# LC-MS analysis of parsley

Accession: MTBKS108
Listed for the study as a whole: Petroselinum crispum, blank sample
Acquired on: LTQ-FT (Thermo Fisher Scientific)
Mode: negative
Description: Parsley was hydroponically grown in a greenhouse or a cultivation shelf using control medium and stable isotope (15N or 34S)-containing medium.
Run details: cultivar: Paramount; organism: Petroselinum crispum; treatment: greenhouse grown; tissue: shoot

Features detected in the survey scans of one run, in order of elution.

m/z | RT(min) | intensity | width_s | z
432.8047 | 11.11 | 2.6e4 | 18 | -
808.6039 | 11.17 | 1.4e5 | 22 | -
556.7203 | 11.17 | 9.3e4 | 22 | -
1226.4088 | 11.17 | 5.1e4 | 33 | -
686.9630 | 11.21 | 5.9e4 | 10 | -
1052.5220 | 11.27 | 1.1e5 | 21 | -
700.7163 | 11.27 | 9.4e4 | 25 | -
759.6631 | 11.27 | 8.6e4 | 13 | -
633.7293 | 11.27 | 7.8e4 | 27 | -
675.7062 | 11.27 | 7.4e4 | 22 | -
532.7918 | 11.27 | 6.5e4 | 27 | -
259.0227 | 11.27 | 6.3e4 | 13 | -
758.6659 | 11.27 | 5.9e4 | 17 | -
868.6352 | 11.27 | 5.7e4 | 13 | -
1136.4670 | 11.27 | 5.6e4 | 13 | -
510.9057 | 11.27 | 5.3e4 | 13 | -
870.6351 | 11.27 | 5.1e4 | 19 | -
674.7061 | 11.27 | 5.1e4 | 15 | -
952.5943 | 11.27 | 4.8e4 | 17 | -
702.7125 | 11.27 | 3.7e4 | 22 | -
927.5816 | 11.27 | 3.7e4 | 22 | -
676.6989 | 11.27 | 3.5e4 | 15 | -
342.9836 | 11.27 | 3.4e4 | 13 | -
280.9081 | 11.27 | 3.1e4 | 19 | -
844.6210 | 11.27 | 2.9e4 | 17 | -
1057.5220 | 11.27 | 2.2e4 | 14 | -
972.5609 | 11.33 | 9.9e4 | 22 | -
801.6515 | 11.33 | 8.4e4 | 19 | -
803.6432 | 11.33 | 6.4e4 | 19 | -
1182.4211 | 11.38 | 5.8e4 | 13 | -
846.6109 | 11.38 | 3.7e4 | 23 | -
763.6480 | 11.38 | 3.4e4 | 14 | -
929.5643 | 11.38 | 3.0e4 | 19 | -
974.5334 | 11.41 | 1.5e5 | 23 | -
892.5733 | 11.41 | 1.4e5 | 15 | -
976.5311 | 11.41 | 1.3e5 | 15 | -
686.6946 | 11.41 | 1.3e5 | 10 | -
1058.4977 | 11.41 | 1.2e5 | 25 | -
602.7357 | 11.41 | 1.2e5 | 10 | -
1060.4918 | 11.41 | 1.2e5 | 15 | -
858.5845 | 11.41 | 8.8e4 | 10 | -
264.8922 | 11.41 | 8.4e4 | 10 | -
1142.4534 | 11.41 | 8.4e4 | 35 | -
554.7306 | 11.41 | 8.3e4 | 10 | -
518.7742 | 11.41 | 7.7e4 | 10 | -
942.5462 | 11.41 | 7.6e4 | 10 | -
894.5703 | 11.41 | 6.4e4 | 17 | -
978.5278 | 11.41 | 6.3e4 | 35 | -
1062.4850 | 11.41 | 6.0e4 | 13 | -
470.7701 | 11.41 | 5.9e4 | 10 | -
810.6073 | 11.41 | 5.6e4 | 15 | -
386.8105 | 11.41 | 5.0e4 | 10 | -
887.5960 | 11.41 | 4.7e4 | 22 | -
726.6485 | 11.41 | 4.5e4 | 13 | -
680.6741 | 11.41 | 4.4e4 | 14 | -
761.6610 | 11.41 | 4.3e4 | 19 | -
792.6334 | 11.41 | 3.9e4 | 14 | -
668.7242 | 11.41 | 3.5e4 | 17 | -
889.5867 | 11.41 | 2.5e4 | 17 | -
888.5983 | 11.45 | 8.4e4 | 22 | -
971.5634 | 11.45 | 4.4e4 | 22 | -
1054.5227 | 11.49 | 1.2e5 | 27 | -
720.6824 | 11.49 | 8.3e4 | 18 | -
636.7243 | 11.49 | 6.8e4 | 30 | -
1136.4862 | 11.49 | 6.0e4 | 9 | -
552.7635 | 11.49 | 4.3e4 | 30 | -
875.5757 | 11.49 | 2.6e4 | 12 | -
1131.5027 | 11.49 | 2.0e4 | 21 | -
960.5398 | 11.53 | 1.1e5 | 10 | -
958.5492 | 11.53 | 9.4e4 | 12 | -
1042.5073 | 11.53 | 5.7e4 | 14 | -
370.8148 | 11.56 | 1.5e5 | 12 | -
540.7346 | 11.56 | 1.5e5 | 10 | -
454.7758 | 11.56 | 1.4e5 | 10 | -
286.8534 | 11.56 | 1.3e5 | 10 | -
372.8122 | 11.56 | 8.9e4 | 10 | -
710.6547 | 11.56 | 7.9e4 | 7 | -
288.8509 | 11.56 | 5.4e4 | 10 | -
476.9443 | 11.56 | 2.9e4 | 10 | -
225.0618 | 11.61 | 1.3e5 | 16 | -
309.0232 | 11.61 | 7.5e4 | 13 | -
218.9949 | 11.80 | 4.3e4 | 13 | -
474.1458 | 11.80 | 3.7e4 | 19 | -
329.0868 | 11.86 | 1.4e5 | 16 | -
377.0853 | 11.86 | 1.3e5 | 23 | -
278.0996 | 11.86 | 3.8e4 | 19 | -
284.1379 | 11.91 | 7.7e4 | 13 | -
626.2547 | 11.91 | 6.8e4 | 16 | -
381.1987 | 11.91 | 6.3e4 | 13 | -
379.0820 | 11.91 | 4.7e4 | 19 | -
628.2475 | 11.91 | 2.4e4 | 13 | -
415.1560 | 11.97 | 1.0e5 | 13 | -
341.1086 | 11.97 | 8.7e4 | 16 | -
269.0881 | 11.97 | 3.7e4 | 17 | -
416.1413 | 12.07 | 6.6e4 | 10 | -
439.0866 | 12.07 | 4.7e4 | 17 | -
403.1481 | 12.14 | 1.2e5 | 14 | -
386.1306 | 12.14 | 8.1e4 | 14 | -
355.0880 | 12.14 | 7.9e4 | 36 | -
417.1244 | 12.14 | 7.8e4 | 14 | -
